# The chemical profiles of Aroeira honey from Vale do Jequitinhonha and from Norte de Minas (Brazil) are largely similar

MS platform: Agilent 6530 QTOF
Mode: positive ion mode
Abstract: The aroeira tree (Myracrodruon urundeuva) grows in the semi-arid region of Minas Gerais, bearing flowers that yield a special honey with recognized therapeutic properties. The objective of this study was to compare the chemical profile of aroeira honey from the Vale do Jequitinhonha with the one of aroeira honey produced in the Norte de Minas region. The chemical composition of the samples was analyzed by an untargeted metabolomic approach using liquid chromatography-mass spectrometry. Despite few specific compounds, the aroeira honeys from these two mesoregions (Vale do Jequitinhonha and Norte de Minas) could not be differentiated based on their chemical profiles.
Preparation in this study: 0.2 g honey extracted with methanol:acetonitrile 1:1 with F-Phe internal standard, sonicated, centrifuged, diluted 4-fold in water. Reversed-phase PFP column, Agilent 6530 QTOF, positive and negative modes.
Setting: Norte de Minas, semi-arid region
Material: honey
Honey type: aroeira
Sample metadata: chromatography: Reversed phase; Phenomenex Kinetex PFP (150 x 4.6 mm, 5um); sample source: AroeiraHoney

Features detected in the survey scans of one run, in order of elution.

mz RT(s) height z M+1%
126.967 371 1.1e3 - -
133.928 371 2.2e3 - -
141.002 371 1.2e3 - -
365.135 371 1.2e3 - -
144.102 371 1.2e3 - -
365.107 372 1.3e3 - -
114.946 372 1.1e3 - -
219.048 372 1.1e3 - -
142.947 372 1.1e3 - -
173.072 373 1.9e3 - -
353.304 373 1.2e3 - -
351.120 374 1.5e3 - -
315.153 374 1.4e3 - -
274.104 374 9.5e2 - -
273.184 374 9.2e2 - -
246.113 375 2.4e3 - -
279.159 375 1.6e3 - -
289.121 375 1.1e3 - -
166.086 375 1.1e3 - -
234.148 375 1.6e3 - -
109.944 375 1.3e3 - -
244.098 375 1.2e3 - -
220.096 375 1.1e3 - -
174.089 375 9.7e2 - -
143.070 376 1.9e3 - -
138.963 376 1.7e3 - -
129.102 376 1.2e3 - -
142.066 377 1.4e3 - -
115.055 377 1.1e3 - -
131.071 377 1.6e3 - -
136.075 378 1.5e3 - -
123.045 378 1.5e3 - -
117.058 378 1.2e3 - -
323.124 378 1.1e3 - -
166.961 378 1.1e3 - -
216.123 378 1.0e3 - -
133.083 378 9.6e2 - -
102.945 378 9.9e2 - -
165.054 379 1.5e3 - -
207.148 379 1.3e3 - -
